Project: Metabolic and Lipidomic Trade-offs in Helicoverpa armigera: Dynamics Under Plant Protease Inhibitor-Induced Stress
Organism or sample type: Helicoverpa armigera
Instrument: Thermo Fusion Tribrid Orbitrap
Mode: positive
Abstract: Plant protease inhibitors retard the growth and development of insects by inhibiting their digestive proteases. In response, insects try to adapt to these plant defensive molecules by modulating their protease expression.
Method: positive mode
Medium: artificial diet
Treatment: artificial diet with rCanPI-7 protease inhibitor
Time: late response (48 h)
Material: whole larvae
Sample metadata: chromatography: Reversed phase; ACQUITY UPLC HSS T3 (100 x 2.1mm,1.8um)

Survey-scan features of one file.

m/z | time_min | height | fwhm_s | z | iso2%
427.243 | 1.95 | 9.2e4 | 13 | - | -
866.510 | 1.95 | 7.9e4 | 17 | - | -
521.241 | 1.95 | 7.6e4 | 13 | - | -
384.308 | 1.95 | 7.4e4 | 17 | - | -
467.298 | 1.95 | 6.4e4 | 20 | - | -
415.314 | 1.95 | 6.0e4 | 15 | - | -
567.247 | 1.95 | 5.8e4 | 13 | - | -
284.329 | 1.95 | 5.7e4 | 20 | - | -
664.455 | 1.95 | 5.1e4 | 17 | - | -
330.262 | 1.95 | 4.8e4 | 17 | - | -
298.272 | 1.95 | 4.8e4 | 17 | - | -
417.270 | 1.95 | 4.6e4 | 9 | - | -
360.272 | 1.98 | 1.1e6 | 17 | 1 | -
812.536 | 1.98 | 1.0e6 | 9 | 1 | 14
318.298 | 1.98 | 6.4e5 | 17 | 1 | -
381.201 | 1.98 | 4.6e5 | 17 | 1 | -
365.227 | 1.98 | 4.2e5 | 19 | 1 | -
316.282 | 1.98 | 2.6e5 | 17 | - | -
476.310 | 1.98 | 2.5e5 | 11 | 1 | -
828.532 | 1.98 | 2.2e5 | 13 | 1 | -
886.572 | 1.98 | 2.1e5 | 7 | 1 | -
878.533 | 1.98 | 2.0e5 | 31 | 1 | -
395.288 | 1.98 | 1.7e5 | 13 | 1 | -
987.635 | 1.98 | 1.5e5 | 9 | - | -
388.303 | 1.98 | 1.4e5 | 22 | 1 | -
584.289 | 1.98 | 1.3e5 | 13 | - | -
858.540 | 1.98 | 1.1e5 | 7 | - | -
468.386 | 1.98 | 9.0e4 | 17 | - | -
556.438 | 1.98 | 6.0e4 | 15 | - | -
1015.594 | 1.98 | 5.5e4 | 15 | - | -
296.256 | 1.98 | 4.4e4 | 9 | - | -
409.232 | 2.01 | 9.1e5 | 17 | 1 | 7
284.293 | 2.01 | 6.2e5 | 13 | 1 | -
371.277 | 2.01 | 5.1e5 | 17 | 1 | -
415.279 | 2.01 | 1.9e5 | 11 | - | -
326.267 | 2.01 | 1.3e5 | 24 | 1 | -
431.253 | 2.01 | 1.1e5 | 7 | - | -
553.274 | 2.01 | 1.0e5 | 11 | - | -
411.269 | 2.01 | 9.7e4 | 19 | - | -
269.246 | 2.01 | 8.8e4 | 13 | - | -
512.412 | 2.01 | 6.5e4 | 19 | - | -
491.078 | 2.01 | 5.4e4 | 11 | - | -
497.596 | 2.01 | 5.3e4 | 11 | - | -
395.240 | 2.01 | 5.1e4 | 13 | - | -
330.298 | 2.01 | 4.6e4 | 13 | - | -
810.521 | 2.04 | 8.5e5 | 9 | 1 | -
327.251 | 2.04 | 3.1e5 | 13 | 1 | -
834.520 | 2.04 | 3.0e5 | 11 | 1 | -
537.300 | 2.04 | 2.9e5 | 15 | 1 | -
532.345 | 2.04 | 2.6e5 | 13 | 1 | -
282.277 | 2.04 | 2.5e5 | 22 | - | -
474.256 | 2.04 | 1.5e5 | 13 | 1 | -
497.306 | 2.04 | 9.1e4 | 17 | - | -
360.345 | 2.04 | 7.2e4 | 11 | - | -
550.311 | 2.04 | 6.5e4 | 13 | - | -
489.312 | 2.04 | 5.4e4 | 9 | - | -
570.454 | 2.04 | 4.9e4 | 13 | - | -
291.230 | 2.07 | 1.0e6 | 24 | - | -
301.139 | 2.07 | 9.1e5 | 11 | 1 | -
279.157 | 2.07 | 4.1e5 | 11 | 1 | -
313.271 | 2.07 | 3.6e5 | 16 | 1 | 35
259.204 | 2.07 | 2.8e5 | 13 | 1 | -
555.289 | 2.07 | 2.8e5 | 11 | - | -
317.113 | 2.07 | 2.4e5 | 11 | - | -
416.334 | 2.07 | 2.2e5 | 19 | 1 | -
227.163 | 2.07 | 1.4e5 | 13 | - | -
421.243 | 2.07 | 1.1e5 | 9 | - | -
595.282 | 2.07 | 1.0e5 | 11 | - | -
640.342 | 2.07 | 1.0e5 | 13 | 1 | -
574.303 | 2.07 | 9.2e4 | 11 | - | -
241.193 | 2.07 | 6.1e4 | 17 | - | -
409.191 | 2.07 | 5.9e4 | 11 | - | -
384.291 | 2.10 | 9.2e5 | 14 | 1 | -
367.222 | 2.10 | 8.7e5 | 9 | 1 | -
405.270 | 2.10 | 8.0e5 | 9 | 1 | -
333.180 | 2.10 | 7.7e5 | 9 | 1 | 10
329.266 | 2.10 | 7.2e5 | 11 | 1 | -
293.245 | 2.10 | 5.9e5 | 16 | 1 | -
611.424 | 2.10 | 3.7e5 | 9 | - | -
454.289 | 2.10 | 3.5e5 | 14 | - | -
374.324 | 2.10 | 1.9e5 | 9 | - | -
595.357 | 2.10 | 1.9e5 | 9 | - | -
341.204 | 2.10 | 1.4e5 | 11 | - | -
340.282 | 2.10 | 1.3e5 | 9 | - | -
339.188 | 2.10 | 1.1e5 | 9 | - | -
643.450 | 2.10 | 1.0e5 | 7 | - | -
417.237 | 2.10 | 9.4e4 | 13 | - | -
408.247 | 2.10 | 9.0e4 | 9 | - | -
328.355 | 2.10 | 8.7e4 | 7 | - | -
427.251 | 2.10 | 8.4e4 | 7 | - | -
511.324 | 2.10 | 7.5e4 | 24 | - | -
366.261 | 2.10 | 5.3e4 | 7 | - | -
874.569 | 2.10 | 5.2e4 | 11 | - | -
358.293 | 2.10 | 4.9e4 | 11 | - | -
360.308 | 2.10 | 4.3e4 | 7 | - | -
293.209 | 2.13 | 1.1e6 | 22 | 1 | -
347.217 | 2.13 | 6.0e5 | 15 | 1 | -
398.324 | 2.13 | 5.9e5 | 11 | 1 | -
354.334 | 2.13 | 4.1e5 | 16 | - | -
530.344 | 2.13 | 4.0e5 | 5 | - | -
